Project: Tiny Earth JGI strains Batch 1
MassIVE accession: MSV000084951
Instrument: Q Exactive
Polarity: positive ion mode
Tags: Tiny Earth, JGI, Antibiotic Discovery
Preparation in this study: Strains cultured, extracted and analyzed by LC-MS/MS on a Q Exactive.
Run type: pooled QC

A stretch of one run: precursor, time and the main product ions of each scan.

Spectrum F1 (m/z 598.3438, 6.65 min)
{70.067, 1.00}, {86.098, 0.21}, {110.073, 0.47}, {116.073, 0.20}, {183.152, 0.35}, {211.147, 0.31}, {223.158, 0.27}, {229.158, 0.19}, {251.154, 0.27}, {326.212, 0.11}

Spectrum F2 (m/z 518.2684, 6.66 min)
{70.067, 1.00}, {86.098, 0.20}, {110.073, 0.85}, {116.072, 0.14}, {178.136, 0.14}, {183.152, 0.25}, {211.147, 0.23}, {223.158, 0.33}, {229.157, 0.26}, {251.153, 0.37}

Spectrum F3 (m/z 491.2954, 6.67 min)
{70.067, 1.00}, {86.098, 0.24}, {110.073, 0.89}, {116.073, 0.22}, {183.152, 0.31}, {211.148, 0.39}, {223.159, 0.53}, {229.158, 0.51}, {251.154, 0.67}, {326.212, 0.17}

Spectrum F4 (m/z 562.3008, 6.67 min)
{70.067, 1.00}, {86.098, 0.16}, {110.073, 0.27}, {116.072, 0.12}, {136.078, 0.10}, {183.152, 0.23}, {211.147, 0.21}, {223.158, 0.16}, {229.158, 0.22}, {251.153, 0.18}

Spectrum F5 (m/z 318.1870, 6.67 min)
{70.067, 1.00}, {72.083, 0.15}, {86.098, 0.35}, {110.073, 0.44}, {116.073, 0.32}, {120.083, 0.21}, {211.147, 0.13}, {223.159, 0.19}, {229.158, 0.44}, {251.154, 0.45}

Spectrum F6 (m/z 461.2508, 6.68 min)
{70.067, 1.00}, {86.098, 0.26}, {110.073, 0.98}, {116.073, 0.24}, {183.152, 0.28}, {211.148, 0.38}, {223.159, 0.59}, {229.158, 0.54}, {251.154, 0.83}, {326.213, 0.18}

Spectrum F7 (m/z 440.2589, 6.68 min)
{70.067, 1.00}, {72.082, 0.10}, {86.098, 0.24}, {110.073, 0.73}, {116.072, 0.20}, {183.152, 0.18}, {211.147, 0.20}, {223.158, 0.28}, {229.158, 0.30}, {251.153, 0.38}

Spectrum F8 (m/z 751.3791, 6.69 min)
{70.067, 1.00}, {84.083, 0.08}, {86.098, 0.13}, {129.105, 0.09}, {136.078, 0.13}, {203.106, 0.16}, {217.137, 0.10}, {229.159, 0.10}, {244.170, 0.11}, {245.117, 0.10}

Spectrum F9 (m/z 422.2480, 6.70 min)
{70.067, 1.00}, {72.082, 0.11}, {86.098, 0.27}, {110.073, 0.70}, {116.072, 0.21}, {183.152, 0.21}, {211.147, 0.25}, {223.158, 0.35}, {229.158, 0.45}, {251.153, 0.53}

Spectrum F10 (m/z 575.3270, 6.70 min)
{70.067, 1.00}, {86.098, 0.20}, {110.073, 0.37}, {116.073, 0.18}, {183.152, 0.29}, {211.147, 0.28}, {223.158, 0.22}, {229.158, 0.21}, {251.154, 0.24}, {326.211, 0.10}

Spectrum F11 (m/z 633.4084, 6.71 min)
{70.067, 1.00}, {86.098, 0.18}, {110.073, 0.49}, {116.072, 0.18}, {178.136, 0.13}, {183.152, 0.34}, {211.147, 0.32}, {223.158, 0.27}, {229.158, 0.19}, {251.153, 0.28}

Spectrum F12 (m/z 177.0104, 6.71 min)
{70.067, 0.87}, {71.070, 0.04}, {72.082, 0.07}, {86.098, 0.40}, {98.977, 0.37}, {110.073, 0.36}, {116.072, 1.00}, {116.988, 0.07}, {117.076, 0.06}, {120.083, 0.14}
